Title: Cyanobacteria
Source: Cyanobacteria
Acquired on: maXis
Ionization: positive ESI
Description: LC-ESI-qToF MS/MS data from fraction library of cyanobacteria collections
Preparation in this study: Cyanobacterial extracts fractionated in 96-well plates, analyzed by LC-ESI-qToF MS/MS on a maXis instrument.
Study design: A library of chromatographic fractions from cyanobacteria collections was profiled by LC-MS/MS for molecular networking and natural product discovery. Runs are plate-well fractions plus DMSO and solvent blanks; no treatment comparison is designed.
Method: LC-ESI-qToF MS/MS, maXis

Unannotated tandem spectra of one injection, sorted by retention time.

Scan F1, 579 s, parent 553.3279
strong (>30%): 217.080 226.953 239.059 259.277 293.142 314.236 336.764 371.224 379.199 379.912 417.249 509.978 521.866 528.007 550.342 550.615 551.412 551.500

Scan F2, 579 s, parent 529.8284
strong (>30%): 117.095 155.071 197.227 226.949 254.134 276.156 364.864 372.157 417.184 465.229 485.818 496.827 509.328 521.364 521.860 525.979 527.317 527.609

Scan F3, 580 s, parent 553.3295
strong (>30%): 133.100 184.882 226.959 359.763 362.929 375.998 417.742 420.883 441.283 507.350 518.331 535.326 543.891 550.626 550.896 551.333 551.597 551.647

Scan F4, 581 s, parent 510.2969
strong (>30%): 508.580
medium (5-30%): 166.096 226.954 268.297 270.286 270.313 305.174 308.898 329.252 371.305 373.213 432.524 444.866 457.468 469.368 471.785 472.131 507.798

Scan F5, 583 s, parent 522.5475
strong (>30%): 173.161 184.887 186.881 188.107 228.175 243.256 270.313 271.320 317.927 380.821 452.824 481.276 485.796 488.334 488.819 520.583 520.831 520.935

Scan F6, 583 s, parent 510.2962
strong (>30%): 508.581
medium (5-30%): 238.995 301.027 306.893 314.339 318.789 322.041 374.826 378.828 385.372 428.305 451.056 492.556 499.853 507.563 507.861 508.673 510.294

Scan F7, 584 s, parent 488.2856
strong (>30%): 148.935 159.971 188.908 192.154 216.919 218.914 226.950 238.915 243.073 282.847 286.914 319.116 351.194 443.296 485.348 485.801 485.862 486.112

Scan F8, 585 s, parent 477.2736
strong (>30%): 144.142 153.054 166.094 167.070 211.239 255.145 272.959 316.700 367.202 384.652 418.979 429.294 452.303 474.300 474.334 474.814 475.236 475.328

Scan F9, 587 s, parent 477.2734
strong (>30%): 124.922 127.149 153.058 172.073 268.307 270.332 279.188 289.235 303.814 324.156 362.301 393.037 406.452 408.203 417.300 457.805 474.322 475.321

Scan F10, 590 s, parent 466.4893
strong (>30%): 142.012 169.056 184.890 218.884 265.955 270.332 287.994 379.304 382.108 385.183 396.940 417.242 442.367 463.289 464.304 464.338

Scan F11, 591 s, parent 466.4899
strong (>30%): 140.994 184.890 213.027 214.030 270.338 276.134 329.243 359.205 364.747 365.097 366.837 451.364 460.158

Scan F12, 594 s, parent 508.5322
strong (>30%): 140.895 142.152 160.081 210.121 226.948 232.120 306.897 324.808 394.980 397.222 400.206 439.150 460.166 463.121 492.733 498.225 499.354 506.571

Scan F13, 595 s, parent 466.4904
strong (>30%): 156.957 177.153 194.992 236.179 242.285 243.293 270.315 357.348 362.922 365.207 407.323 412.201 420.178 427.079 463.283 463.403 464.310 464.453

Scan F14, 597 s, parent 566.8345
strong (>30%): 158.966 226.951 362.929 365.208 366.211 367.210 464.289
medium (5-30%): 222.062 330.240 363.933 397.195 428.319 430.919 465.294 466.289 467.284 563.377 564.360

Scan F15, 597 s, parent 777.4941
strong (>30%): 158.963 226.953 267.080 293.998 301.183 336.937 369.884 417.019 430.920 436.860 441.254 473.109 521.590 550.497 576.857 640.821 642.268 666.302

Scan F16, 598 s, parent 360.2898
strong (>30%): 212.145 226.950
medium (5-30%): 90.974 95.085 136.032 158.968 213.870 227.949 228.085 301.166 358.164

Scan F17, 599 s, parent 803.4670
strong (>30%): 413.265
medium (5-30%): 226.953 301.141 414.270
weak (<5%): 170.937 295.946 410.468 415.271 431.275 466.531 494.568

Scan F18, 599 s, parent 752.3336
strong (>30%): 413.266
medium (5-30%): 301.140 414.269 709.381 710.380 711.383
weak (<5%): 360.324 415.274 712.380 750.503

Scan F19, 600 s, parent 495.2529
strong (>30%): 226.952 270.313
medium (5-30%): 123.142 165.046 165.110 240.261 242.287 254.283 283.262 312.330 323.357 331.951 360.330 375.065 430.917 454.804 492.546 493.546

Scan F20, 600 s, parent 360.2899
strong (>30%): 158.962 226.950
medium (5-30%): 160.997 184.898 298.176 317.115 339.366

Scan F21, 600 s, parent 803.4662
strong (>30%): 413.264
medium (5-30%): 226.953 301.140 414.270
weak (<5%): 223.150 302.144 334.898 352.855 362.925 410.480 411.474 414.143 415.270 430.912 431.276 464.183 491.943 799.869

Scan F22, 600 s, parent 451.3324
strong (>30%): 413.264
medium (5-30%): 136.115 171.064 182.119 228.124 229.120 259.031 331.810 348.199 350.836 371.156 391.290 414.272 415.816 436.406 449.192 449.329

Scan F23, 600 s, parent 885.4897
strong (>30%): 494.565 495.299 495.565 496.303
medium (5-30%): 226.952 301.146 320.871 360.318 410.474 411.664 413.267 414.267 449.903 498.896 647.432 754.819 817.643 881.680

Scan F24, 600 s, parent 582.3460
strong (>30%): 158.956 212.116 214.150 217.077 243.908 282.315 308.891 320.876 378.944 383.178 430.928 444.865 445.872 468.833 495.306 548.849 571.411 579.902

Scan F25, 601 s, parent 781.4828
strong (>30%): 391.284 413.266
medium (5-30%): 226.950 265.203 285.816 302.144 391.347 391.867 392.283 393.289 412.140 414.274 415.270 415.346 415.991 424.910 442.875 779.493

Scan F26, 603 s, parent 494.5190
strong (>30%): 158.963 182.998 184.887 225.771 226.956 242.281 257.106 270.316 322.049 356.728 365.223 490.483 492.541 492.816
medium (5-30%): 184.912 219.014 329.187 453.260

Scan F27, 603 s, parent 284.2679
strong (>30%): 55.900 91.107 103.882 112.129 124.928 126.072 134.064 140.138 182.958 184.998 200.243 225.890 240.863 252.811 264.264 267.291 269.263 274.265

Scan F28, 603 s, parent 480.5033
strong (>30%): 125.057 172.172 284.341 329.241 394.273 413.199 413.269 416.251 456.983 477.316 477.404 478.239 478.318 478.487
medium (5-30%): 241.846 323.210

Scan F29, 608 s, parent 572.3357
strong (>30%): 202.122 235.126 248.125 400.247 512.368 547.006
medium (5-30%): 115.112 202.083 224.067 255.170 285.067 289.120 348.137 439.222 461.265 513.372 570.313 570.362

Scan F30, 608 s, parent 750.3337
strong (>30%): 709.379 710.382 711.375
medium (5-30%): 158.962 217.116 226.952 347.913 362.930 463.293 494.555 495.560 654.968 693.348 694.348 695.335 695.382 712.381 747.841

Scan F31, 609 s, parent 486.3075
strong (>30%): 113.061 124.080 135.010 140.996 218.093 262.103 263.137 317.144 351.799 374.223 374.251 391.276 420.880 439.051 439.138 452.503 454.787 465.531

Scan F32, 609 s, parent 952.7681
strong (>30%): 494.563 495.570
medium (5-30%): 158.964 226.949 227.959 242.280 329.245 362.914 372.161 404.913 427.232 450.152 477.303 480.547 492.537 496.565 498.893 524.476

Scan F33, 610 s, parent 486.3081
strong (>30%): 126.134 151.073 216.931 225.069 250.232 270.859 274.144 305.115 330.195 352.896 374.225 415.062 421.243 478.966 482.521 483.296 483.348 483.524

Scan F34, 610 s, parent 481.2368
strong (>30%): 120.865 148.109 167.119 194.118 206.763 222.120 223.123 228.265 242.289 325.185 345.146 347.130 413.293 434.426 440.281 454.358 465.526 478.234

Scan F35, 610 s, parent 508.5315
strong (>30%): 158.966 168.178 226.949 282.312 284.321 284.345 294.179 306.895 339.931 364.322 389.177 437.234 438.242 442.874 444.861 446.827 505.233 505.315

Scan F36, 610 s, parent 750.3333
strong (>30%): 709.380 711.380
medium (5-30%): 223.159 226.950 413.259 478.239 494.568 693.344 695.342 710.380 712.376 713.382 747.847
weak (<5%): 405.222 414.272 495.561 502.901 747.664

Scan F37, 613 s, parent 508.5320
strong (>30%): 158.971 207.055 256.314 305.178 306.894 365.786 371.165 388.706 506.572
medium (5-30%): 214.249 220.932 226.957 285.053 378.828 438.150 483.405 490.541 506.790

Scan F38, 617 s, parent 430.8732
strong (>30%): 226.952
medium (5-30%): 158.966 173.106 184.886 207.175 227.956 228.957 244.894 278.208 299.170 311.291 320.862 371.168 391.285 428.291 428.379
weak (<5%): 362.926 429.313

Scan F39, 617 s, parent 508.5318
strong (>30%): 121.066 166.091 173.090 230.925 240.270 240.903 256.262 257.307 268.291 270.313 271.322 291.758 320.758 371.155 439.157 462.141 492.548 506.565

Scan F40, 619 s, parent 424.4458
strong (>30%): 121.103 184.101 218.934 226.947 229.267 233.104 235.125 288.920 340.691 355.151 378.847 379.250 381.839 383.295 385.179 407.323 422.236 422.330

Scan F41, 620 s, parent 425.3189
strong (>30%): 162.939 184.896 225.257 226.959 228.963 258.883 287.120 288.921 290.922 293.030 299.121 307.867 346.719 357.148 360.175 385.177 385.315 386.214

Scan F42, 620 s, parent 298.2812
strong (>30%): 95.095 111.120 126.868 159.196 166.058 176.992 184.884 185.884 227.949 251.241 255.208 258.275 276.259 281.133 296.265 296.296

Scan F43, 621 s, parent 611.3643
strong (>30%): 161.045 216.932 226.952 231.194 272.969 306.887 362.930 374.314 388.871 404.910 498.955 534.788 562.382 563.430 570.452 582.400 608.628 608.881

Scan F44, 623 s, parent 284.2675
strong (>30%): 106.930 196.209 233.907 243.885 247.164 262.892 266.285 268.303 280.903 282.118

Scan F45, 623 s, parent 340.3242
strong (>30%): 111.083 338.340
medium (5-30%): 88.075 97.016 123.063 135.114 141.129 164.151 171.161 181.076 181.154 214.232 222.889 264.284 279.873

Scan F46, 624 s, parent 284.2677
strong (>30%): 112.117 189.108 216.896 216.949 223.272 243.889 245.876 266.280 267.291 268.301

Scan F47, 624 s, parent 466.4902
strong (>30%): 132.988 159.966 185.071 222.114 226.950 228.268 242.289 331.107 377.168 399.211 448.343 451.267 451.652 463.286

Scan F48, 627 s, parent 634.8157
strong (>30%): 226.952 362.927 430.913
medium (5-30%): 90.974 126.047 158.965 159.968 177.143 294.944 364.939 364.983 468.808 482.521 498.897 499.909 569.986 598.398 631.446

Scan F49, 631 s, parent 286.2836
strong (>30%): 284.295
medium (5-30%): 95.097 97.102 132.988 164.189 216.919 243.874 245.892 268.314 269.302 284.334
weak (<5%): 230.872 241.138 248.078 283.845

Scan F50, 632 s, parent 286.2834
strong (>30%): 284.295
medium (5-30%): 119.117 192.876 203.895 204.859 216.905 220.930 233.089 233.901 243.878 245.881 247.887 265.126 269.303 284.178 284.337
weak (<5%): 211.127 243.145

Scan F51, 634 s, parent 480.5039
strong (>30%): 190.910 208.949 226.943 228.025 243.247 254.139 265.972 270.296 282.309 378.349 385.231 413.271 439.497 441.291 442.296 461.231 478.235 478.362

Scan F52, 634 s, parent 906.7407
strong (>30%): 226.952
medium (5-30%): 158.968 195.223 256.265 294.936 362.927 363.920 401.948 430.915 446.883 494.568 499.894 605.900 634.874 702.859 770.844 837.597 838.825

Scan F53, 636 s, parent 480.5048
strong (>30%): 155.964 158.964 162.955 224.079 240.974 242.273 256.265 264.038 264.727 288.929 323.014 326.061 371.176 442.317 444.316 445.289 477.274 477.952

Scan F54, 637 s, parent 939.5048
strong (>30%): 226.951 242.929 362.919 494.566 495.571 522.596 523.600 524.589 524.601 566.884 661.400 702.873
medium (5-30%): 219.176 265.900 526.847 592.828 664.808 936.639

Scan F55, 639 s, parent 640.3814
strong (>30%): 226.954 243.172 243.942 255.231 302.151 313.321 362.926 371.182 447.897 494.560 503.834 507.132 531.288 574.127 574.957 602.241 606.379 633.018

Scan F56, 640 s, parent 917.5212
strong (>30%): 158.964 200.963 226.951 415.174 430.907 471.236 494.562 495.572 527.290 635.920 646.828 677.991 693.361 749.428 750.442
medium (5-30%): 308.895 578.871 789.996

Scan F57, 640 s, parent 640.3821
strong (>30%): 186.115 214.159 226.951 227.962 254.281 296.886 301.169 311.290 326.669 447.927 500.041 511.222 598.877 601.524 634.096 637.971 638.465 638.676

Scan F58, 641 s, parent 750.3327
strong (>30%): 709.381 710.384 711.380
medium (5-30%): 159.853 226.952 226.987 308.385 362.926 388.848 430.902 462.882 693.346 702.866 709.559 712.381 713.397 746.846 747.839

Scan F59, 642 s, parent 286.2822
strong (>30%): 284.296
medium (5-30%): 233.895 245.883 246.839 284.330

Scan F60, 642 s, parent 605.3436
strong (>30%): 158.964 184.891 197.076 223.094 226.953 269.153 316.960 323.050 404.942 419.194 439.110 493.277 494.286 504.300 508.599 602.459 603.405 603.552

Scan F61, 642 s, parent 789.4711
strong (>30%): 226.952 279.087 494.264 617.399 618.400 677.421 730.533 787.548
medium (5-30%): 158.964 175.808 200.973 362.931 378.825 654.206 679.461 729.528 786.074 787.593

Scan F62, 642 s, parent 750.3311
strong (>30%): 709.377 710.384 711.377
medium (5-30%): 158.974 226.952 320.862 386.227 389.264 430.919 447.919 494.581 540.886 653.315 693.346 712.381 746.855 747.526 747.848

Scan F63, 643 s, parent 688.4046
strong (>30%): 205.086 226.951 245.141 251.093 269.103 368.818 504.890 509.106 519.278 557.049 579.394 631.414 685.431
medium (5-30%): 173.030 321.861 485.342 579.330 628.450

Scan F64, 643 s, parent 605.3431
strong (>30%): 179.071 226.951 265.965 299.143 321.134 336.926 362.927 381.154 434.267 493.277 601.466 603.412
medium (5-30%): 177.087 208.067 225.075 405.936 572.332 577.107

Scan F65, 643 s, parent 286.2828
strong (>30%): 118.090 148.143 220.942 243.880 245.783 268.305 279.711 284.188 284.296

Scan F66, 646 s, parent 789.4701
strong (>30%): 226.950 279.083 297.094 430.912 729.529 730.533 786.581 787.583
medium (5-30%): 187.121 235.091 242.924 362.936 505.272 515.891 618.397 651.868 674.459 678.434

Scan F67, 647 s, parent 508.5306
strong (>30%): 90.977 184.892 226.952 232.057 239.032 281.083 308.886 362.925 371.159 372.169 411.916 440.955 441.303 488.262 505.340 506.355 506.473 506.562

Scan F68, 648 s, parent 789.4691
strong (>30%): 226.952 235.099 279.086 297.095 362.927 406.766 498.902 617.424 618.406 675.452 677.417 729.528 730.527 787.564
medium (5-30%): 149.099 189.092 262.089 786.020

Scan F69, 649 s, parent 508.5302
strong (>30%): 117.941 140.027 181.843 226.951 256.293 270.311 306.897 340.119 346.790 371.161 391.084 441.291 466.503 471.795 496.900 500.807 505.347 506.558

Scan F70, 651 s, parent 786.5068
strong (>30%): 146.115 189.103 226.952 233.110 243.926 263.128 280.082 312.906 353.158 412.865 494.830 650.850 677.413 708.541 729.531 786.512
medium (5-30%): 352.113 515.872

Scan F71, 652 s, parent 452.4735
strong (>30%): 122.039 133.084 158.959 180.985 226.956 228.224 228.278 241.772 252.877 261.023 294.932 362.938 385.182 393.334 420.254 430.930 437.231 450.259

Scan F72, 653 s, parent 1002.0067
strong (>30%): 226.951 494.564 522.596
medium (5-30%): 220.014 362.924 430.915 456.839 495.585 498.905 523.597 524.601 531.518 662.728 664.840 685.564 702.870 905.739 983.154

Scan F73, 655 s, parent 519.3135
strong (>30%): 270.317 295.116 407.243
medium (5-30%): 148.000 207.173 226.949 250.885 294.928 304.165 313.167 317.925 349.166 441.292 460.493 478.867 482.078 516.356 517.375

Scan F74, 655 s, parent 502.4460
strong (>30%): 184.885 226.954 241.102 303.374 320.867 437.232 499.463 500.523
medium (5-30%): 186.097 187.151 301.170 306.899 323.026 336.960 375.078 387.155 388.855 437.398
